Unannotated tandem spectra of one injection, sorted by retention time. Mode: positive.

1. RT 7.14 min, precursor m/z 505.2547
strong (>30%): 195.003 505.259
medium (5-30%): 230.094 255.107 267.173 311.261 311.330 312.256 312.280 358.855 373.316 437.854 442.411 473.040

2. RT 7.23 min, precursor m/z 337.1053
strong (>30%): 337.105
medium (5-30%): 185.972 201.049 243.069 270.074 301.024 303.016 307.994 310.112 317.927 320.899 330.917 333.118 335.220

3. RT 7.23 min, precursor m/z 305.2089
strong (>30%): 305.211
medium (5-30%): 82.026 105.037 203.102 211.065 229.086 252.056 259.096 261.932 269.899 269.920 283.022 290.877 295.079

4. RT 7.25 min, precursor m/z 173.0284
strong (>30%): 150.013
medium (5-30%): 88.049 97.989 130.063 130.924 132.003 149.945 156.972 158.034 168.023 169.062

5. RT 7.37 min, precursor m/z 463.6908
strong (>30%): 130.052 459.214 463.690
medium (5-30%): 76.039 177.032 180.077 282.109 296.128 335.255 383.156 417.176 447.682 460.223 461.230

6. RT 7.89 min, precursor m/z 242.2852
strong (>30%): 242.287
medium (5-30%): 118.913 136.934 144.995 154.941 177.956 189.055 190.954 195.968 213.980 222.904 228.943 229.097 231.012

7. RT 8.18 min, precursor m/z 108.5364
strong (>30%): 86.999 96.011 105.012 107.019

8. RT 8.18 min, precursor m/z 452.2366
strong (>30%): 285.099 452.234
medium (5-30%): 215.076 243.087 249.076 267.097 324.121 333.123 364.389 369.370 371.212 422.025 447.860 449.867

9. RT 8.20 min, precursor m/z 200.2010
strong (>30%): 200.204
medium (5-30%): 114.970 128.950 134.982 158.006 158.961 175.969 176.041 176.971 181.113 189.961 194.978 194.999 197.096

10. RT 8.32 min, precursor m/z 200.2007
strong (>30%): 200.203
medium (5-30%): 112.111 125.001 135.947 158.001 158.981 159.088 174.964 176.010 176.971 178.974 185.049 194.993 197.009

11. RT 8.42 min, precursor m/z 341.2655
strong (>30%): 341.268
medium (5-30%): 267.912 308.171
weak (<5%): 121.066 124.035 221.077 230.070 260.848 266.080 274.898 294.945 303.881 338.897 339.223

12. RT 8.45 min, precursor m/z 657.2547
strong (>30%): 597.235 657.258
medium (5-30%): 441.193 467.170 468.175 469.178 569.238 598.235 599.227 629.270
weak (<5%): 453.154 496.177 497.176 570.254

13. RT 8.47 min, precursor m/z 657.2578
strong (>30%): 569.238 597.236 657.254
medium (5-30%): 441.186 467.179 469.181 481.154 482.157 495.161 497.174 570.243 571.249 598.230 599.245

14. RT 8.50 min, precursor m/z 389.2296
strong (>30%): 389.229
medium (5-30%): 269.922 292.910 301.118 310.907 331.879 352.911 355.890 359.070 359.855 359.893 367.868 375.133 383.118

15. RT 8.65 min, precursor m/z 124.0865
strong (>30%): 124.085
medium (5-30%): 84.055 84.959 88.023 91.026 122.091

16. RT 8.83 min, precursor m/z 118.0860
strong (>30%): 118.085
medium (5-30%): 113.964

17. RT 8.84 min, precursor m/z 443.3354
strong (>30%): 403.189 443.331
medium (5-30%): 137.136 163.144 222.047 266.038 268.063 271.922 316.853 392.194 394.389 404.195 413.222 425.336

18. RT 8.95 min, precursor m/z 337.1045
strong (>30%): 337.105
medium (5-30%): 127.077 183.034 185.106 262.091 264.884 265.937 266.165 279.098 308.072 308.906 317.187 325.098 335.146

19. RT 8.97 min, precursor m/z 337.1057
strong (>30%): 337.105
medium (5-30%): 120.982 131.967 207.023 212.035 234.965 271.207 272.892 279.093 290.899 292.913 293.223 301.006 313.215

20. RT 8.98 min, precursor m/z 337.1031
strong (>30%): 337.105
medium (5-30%): 183.005 200.033 230.987 256.072 265.134 280.108 288.957 302.926 308.909 312.913 313.154 314.689 327.021

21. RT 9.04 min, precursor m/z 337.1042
strong (>30%): 337.103
medium (5-30%): 186.053 229.930 244.152 252.196 252.868 268.958 271.885 280.870 302.863 303.985 312.372 332.678 335.246

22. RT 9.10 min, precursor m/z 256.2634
strong (>30%): 143.976 205.051 212.918 217.055 222.925 227.077 229.050 231.931 234.939 242.929 252.952 252.972
medium (5-30%): 183.915 200.942

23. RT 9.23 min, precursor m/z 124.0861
strong (>30%): 124.085
medium (5-30%): 84.053 84.959
weak (<5%): 116.971

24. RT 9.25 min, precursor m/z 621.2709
strong (>30%): 621.269
medium (5-30%): 433.205 521.249 547.235 577.282 593.292
weak (<5%): 445.208 447.214 448.227 474.209 475.217 519.235 549.258 594.273

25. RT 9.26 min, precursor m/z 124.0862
strong (>30%): 124.085
medium (5-30%): 109.032 120.976 120.995
weak (<5%): 84.945 84.961 85.094 113.962 116.970

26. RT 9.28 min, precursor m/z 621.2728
strong (>30%): 621.266
medium (5-30%): 449.226 475.213 486.948 491.205 503.758 505.197 519.243 521.242 523.263 531.235 547.236 549.222 608.428

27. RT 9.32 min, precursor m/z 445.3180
strong (>30%): 241.218
medium (5-30%): 242.219 331.217 335.125 403.190 404.190 427.303 428.301
weak (<5%): 187.083 334.857 375.145 390.347 427.257 432.726

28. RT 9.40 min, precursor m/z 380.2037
strong (>30%): 281.103 299.113 380.206
medium (5-30%): 107.069 121.102 153.026 225.079 264.116 304.129 313.141 330.037 335.194 353.000 359.147

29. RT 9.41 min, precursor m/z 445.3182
strong (>30%): 241.215
medium (5-30%): 241.154 242.216 245.136 284.141 302.048 308.968 330.886 389.876 407.024 409.066 427.297 430.348 443.750

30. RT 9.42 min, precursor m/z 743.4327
strong (>30%): 743.432
medium (5-30%): 465.210 519.296
weak (<5%): 161.135 363.256 466.211 470.310 521.292 529.563 542.400 607.234 609.009 665.032 695.373

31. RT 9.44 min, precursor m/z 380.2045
strong (>30%): 299.116 380.205
medium (5-30%): 203.059 281.109 299.904 300.121 313.138 324.734 325.353 335.186 336.272 336.897 365.153 369.856

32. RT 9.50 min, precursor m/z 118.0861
strong (>30%): 118.086
medium (5-30%): 107.518

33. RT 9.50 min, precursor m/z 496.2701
strong (>30%): 487.264 487.771
medium (5-30%): 119.084 277.215 312.881 317.183 321.046 333.177 335.185 356.148 426.820 457.034 488.261 494.269

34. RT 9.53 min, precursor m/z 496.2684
strong (>30%): 335.193 487.262 487.768
medium (5-30%): 81.068 133.097 228.061 317.172 333.178 335.270 349.170 351.188 458.477 488.275 496.263

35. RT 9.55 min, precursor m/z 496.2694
strong (>30%): 487.261 487.765
medium (5-30%): 124.081 242.083 264.241 305.380 327.322 335.190 337.193 349.167 351.180 447.226 479.406 488.257

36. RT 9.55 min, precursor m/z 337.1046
strong (>30%): 337.101
medium (5-30%): 159.005 170.993 179.015 191.044 239.982 241.057 272.124 289.864 307.275 308.905 314.916 319.205 323.696

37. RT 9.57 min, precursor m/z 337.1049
strong (>30%): 337.109
medium (5-30%): 112.038 130.990 171.007 175.137 184.022 185.021 212.029 232.927 241.008 267.905 288.883 295.923 310.387

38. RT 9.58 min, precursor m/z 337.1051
strong (>30%): 337.105
medium (5-30%): 119.012 125.136 175.035 224.913 233.075 284.925 286.903 291.967 294.909 303.909 306.903 309.878 330.804

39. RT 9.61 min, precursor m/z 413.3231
strong (>30%): 413.326
medium (5-30%): 134.154 263.145 286.855 304.214 324.380 331.221 344.378 347.061 368.817 371.076 377.844 388.188 388.902

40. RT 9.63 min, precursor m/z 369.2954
strong (>30%): 369.298
medium (5-30%): 90.976 188.038 205.123 264.894 292.358 302.874 304.876 309.060 331.927 340.871 359.865 361.115 367.169

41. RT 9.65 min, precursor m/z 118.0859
strong (>30%): 118.086
weak (<5%): 90.866

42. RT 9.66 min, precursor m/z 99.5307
strong (>30%): 96.006 97.009 97.027
medium (5-30%): 79.020 86.954 88.023

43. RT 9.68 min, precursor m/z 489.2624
strong (>30%): 489.261
medium (5-30%): 201.120 207.108 237.006 256.257 280.895 331.206 344.869 354.884 407.827 446.706 451.496 475.292 487.286

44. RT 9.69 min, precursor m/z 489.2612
strong (>30%): 489.259
medium (5-30%): 185.016 300.916 304.093 337.141 381.069 403.823 422.809 433.796 440.840 444.241 459.344 468.820 486.775

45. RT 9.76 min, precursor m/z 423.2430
strong (>30%): 335.191 367.178 423.241
medium (5-30%): 196.132 223.023 273.100 277.109 280.105 284.133 315.040 317.174 336.259 382.198 403.342

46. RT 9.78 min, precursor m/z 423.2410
strong (>30%): 95.083 133.087 147.115 213.085 269.105 270.110 273.105 303.082 335.191 367.180 374.206 374.706 382.202 397.391

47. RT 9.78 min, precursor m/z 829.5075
strong (>30%): 829.508
medium (5-30%): 269.182 353.279 471.916 507.390 519.295 552.292 582.269 602.070 658.152 825.545 825.958 826.971 827.969

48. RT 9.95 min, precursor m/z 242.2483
strong (>30%): 242.251
medium (5-30%): 84.081 128.046 132.962 136.120 159.045 174.938 180.914 189.058 198.956 212.105 218.898 218.941 236.896

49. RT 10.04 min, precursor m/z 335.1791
strong (>30%): 335.179
medium (5-30%): 85.098 203.024 221.030 241.208 245.141 261.058 279.068 295.192 308.113 311.362 313.208 331.221 332.222

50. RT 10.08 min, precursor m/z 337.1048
strong (>30%): 331.215 335.177 335.230 337.103
medium (5-30%): 81.069 97.995 231.153 276.257 295.192 303.239 303.736 313.223 314.201 315.242

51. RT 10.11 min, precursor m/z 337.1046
strong (>30%): 337.105
medium (5-30%): 161.032 175.028 177.077 245.134 266.040 300.189 304.906 313.206 316.778 331.209 335.183 335.237 335.306

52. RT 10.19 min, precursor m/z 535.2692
strong (>30%): 535.275
medium (5-30%): 285.011 355.060 389.846 405.206 419.220 434.204 434.250 447.221 507.273
weak (<5%): 228.973 365.141 448.273 451.063

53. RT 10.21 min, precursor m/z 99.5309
strong (>30%): 88.004 97.009 97.030
medium (5-30%): 74.935 79.017 89.000

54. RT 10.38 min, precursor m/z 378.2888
strong (>30%): 378.289
medium (5-30%): 131.000 341.235 341.308 359.247 359.313
weak (<5%): 85.099 112.029 149.007 223.046 323.225 342.251 342.308 360.250

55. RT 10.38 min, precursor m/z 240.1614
strong (>30%): 131.001 149.013 217.145 226.150
medium (5-30%): 82.984 85.099 103.032 109.105 127.148 131.048 137.138 167.022 185.034 208.144

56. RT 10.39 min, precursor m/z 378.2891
strong (>30%): 378.290
medium (5-30%): 112.028 223.048 245.159 267.267 323.226 341.233 341.302 359.246
weak (<5%): 85.098 131.000 149.012 359.314 360.244

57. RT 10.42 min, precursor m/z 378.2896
strong (>30%): 378.289
medium (5-30%): 95.084 112.028 130.999 267.264 341.237 341.301 359.249 359.318 360.247
weak (<5%): 149.012 223.046 245.157 342.308

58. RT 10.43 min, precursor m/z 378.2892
strong (>30%): 341.234 341.310 359.246 378.286
medium (5-30%): 113.140 130.998 149.008 203.035 223.046 302.150 307.101 342.235 346.073 359.324

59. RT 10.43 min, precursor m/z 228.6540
strong (>30%): 154.077 173.093 175.034 186.891 187.039 213.054 214.062 217.150 227.112
medium (5-30%): 145.094 186.064 201.062 211.080 226.153

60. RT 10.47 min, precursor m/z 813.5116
strong (>30%): 813.513
medium (5-30%): 519.291
weak (<5%): 149.133 243.080 259.207 427.251 520.296 535.287 536.294 611.456 612.472 613.472 743.422 810.516

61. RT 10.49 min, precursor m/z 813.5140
strong (>30%): 813.512
medium (5-30%): 535.286
weak (<5%): 145.101 243.084 257.200 334.248 519.254 519.295 520.293 563.201 591.304 613.472 795.521 810.833

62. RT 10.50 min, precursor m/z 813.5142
strong (>30%): 813.513
medium (5-30%): 519.282 535.283
weak (<5%): 187.070 242.023 243.082 262.218 318.971 330.779 333.237 337.105 520.279 536.289 776.693

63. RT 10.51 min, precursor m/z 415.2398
strong (>30%): 406.236
medium (5-30%): 127.040 135.116 137.129 287.165 311.070 315.090 317.173 334.183 335.198 351.183 406.701 406.735 413.377

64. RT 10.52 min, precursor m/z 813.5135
strong (>30%): 813.515
medium (5-30%): 83.020 241.216 285.176 535.301 536.294 570.022 613.411 626.657 632.512 730.722 745.168 795.463 811.493

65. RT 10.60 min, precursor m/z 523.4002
strong (>30%): 523.400
medium (5-30%): 82.073 85.099 131.084 147.113 229.031 243.071 317.866 351.337 397.377 407.013 438.039 460.731 521.369

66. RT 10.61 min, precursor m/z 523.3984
strong (>30%): 523.402
medium (5-30%): 85.029 91.037 109.103 147.081 193.125 211.149 293.186 324.095 330.885 456.011 479.352 505.394 507.488

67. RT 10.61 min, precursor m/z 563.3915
strong (>30%): 563.393
medium (5-30%): 141.099 267.177 285.167 307.160 314.270 317.888 373.052 498.985 537.159 542.133 548.762 552.269 561.285

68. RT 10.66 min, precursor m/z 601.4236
strong (>30%): 165.092 221.153 583.421 601.433
medium (5-30%): 119.085 145.102 157.103 163.112 181.122 203.142 204.146 247.171 393.750 491.352

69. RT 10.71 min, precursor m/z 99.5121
strong (>30%): 88.004 97.013 98.005
medium (5-30%): 87.004 94.942

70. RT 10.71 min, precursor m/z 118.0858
strong (>30%): 118.086
weak (<5%): 90.949

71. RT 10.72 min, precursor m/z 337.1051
strong (>30%): 337.107
medium (5-30%): 123.115 155.112 198.183 200.962 201.113 203.058 219.073 235.166 263.226 265.152 301.288 311.874 335.197

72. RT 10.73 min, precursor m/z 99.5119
strong (>30%): 88.007 96.873 97.010 97.030
medium (5-30%): 79.003 88.024 89.002 98.009

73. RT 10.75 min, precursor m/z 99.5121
strong (>30%): 78.998 87.004 96.009 96.029 97.009
medium (5-30%): 96.994

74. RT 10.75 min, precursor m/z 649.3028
strong (>30%): 649.304
medium (5-30%): 272.112 449.226 475.180 476.204 501.231 512.033 523.443 540.416 547.245 575.258 576.274 579.304 647.378

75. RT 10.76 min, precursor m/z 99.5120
strong (>30%): 88.003 97.009 97.511 99.515
medium (5-30%): 89.502 98.006

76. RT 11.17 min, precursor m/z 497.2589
strong (>30%): 91.037 225.044 332.158 335.153 336.151
medium (5-30%): 81.075 95.084 127.036 168.136 183.005 188.996 333.156 335.258 337.150

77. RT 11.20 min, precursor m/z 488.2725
strong (>30%): 317.181 335.188 488.272
medium (5-30%): 336.189 349.159
weak (<5%): 81.071 91.039 219.007 318.181 321.045 335.254 349.651 479.293 485.366

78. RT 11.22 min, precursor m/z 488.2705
strong (>30%): 488.273
medium (5-30%): 229.144 317.174 335.187 336.186 349.151
weak (<5%): 140.023 189.004 229.122 280.106 313.274 349.657 354.207 401.037

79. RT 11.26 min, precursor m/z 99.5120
strong (>30%): 78.998 84.995 88.003 91.021 98.000
medium (5-30%): 97.004

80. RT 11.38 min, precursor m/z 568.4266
strong (>30%): 476.365 568.432
medium (5-30%): 133.101 143.086 145.102 171.116 183.113 187.149 211.150 213.157 229.084 265.196 360.324 362.262

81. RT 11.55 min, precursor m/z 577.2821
strong (>30%): 503.243 577.281
medium (5-30%): 236.897 381.229 391.189 407.222 421.240 476.222 488.219 549.161 549.290 550.292 557.604 575.495

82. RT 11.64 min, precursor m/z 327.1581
strong (>30%): 261.892 327.162
medium (5-30%): 90.977 233.898 241.051 243.881 251.910 256.897 271.093 278.093 279.903 284.909 285.118 287.178

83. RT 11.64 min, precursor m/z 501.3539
strong (>30%): 501.356
medium (5-30%): 125.140 198.967 211.026 213.052 214.060 232.055 252.877 287.113 297.077 339.157 369.780 483.383 494.150

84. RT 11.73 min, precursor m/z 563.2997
strong (>30%): 563.301
medium (5-30%): 81.068 184.122 283.811 342.709 387.114 405.214 445.940 504.964 507.243 551.408 560.312 560.516 561.504

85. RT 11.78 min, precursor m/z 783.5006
strong (>30%): 783.503
medium (5-30%): 184.073 519.294
weak (<5%): 140.068 177.112 289.209 321.260 322.242 325.236 336.261 480.301 643.538 699.646 779.822

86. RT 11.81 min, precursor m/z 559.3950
strong (>30%): 559.399
medium (5-30%): 303.154
weak (<5%): 121.031 184.889 239.161 247.135 313.286 317.161 322.873 390.450 481.242 511.838 551.284 556.284

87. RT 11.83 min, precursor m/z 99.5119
strong (>30%): 97.010
medium (5-30%): 88.004 92.946 98.002

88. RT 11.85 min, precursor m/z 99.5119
strong (>30%): 97.010
medium (5-30%): 88.002 89.002 92.946 98.009

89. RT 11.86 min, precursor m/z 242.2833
strong (>30%): 242.281
medium (5-30%): 141.127 149.984 184.062 184.086 184.886 184.986 189.059 198.151 218.101 218.873 226.872 230.091 233.914

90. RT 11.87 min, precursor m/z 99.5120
strong (>30%): 97.009
medium (5-30%): 88.005 88.101

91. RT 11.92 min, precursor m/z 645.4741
strong (>30%): 645.468
medium (5-30%): 333.202 349.234 570.746 624.957 643.892
weak (<5%): 184.889 239.232 265.165 313.248 391.385 560.808 606.544 609.445

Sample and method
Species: Citrus sinensis
MS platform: maXis 4G
Preparation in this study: Plant tissue extracted with ethanol; LC-MS on a Bruker maXis 4G QTOF, samples run in plates.
Material: Leaf
Hlb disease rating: 4.5
Health: Sick
Strain: Ruby Red
Genotype: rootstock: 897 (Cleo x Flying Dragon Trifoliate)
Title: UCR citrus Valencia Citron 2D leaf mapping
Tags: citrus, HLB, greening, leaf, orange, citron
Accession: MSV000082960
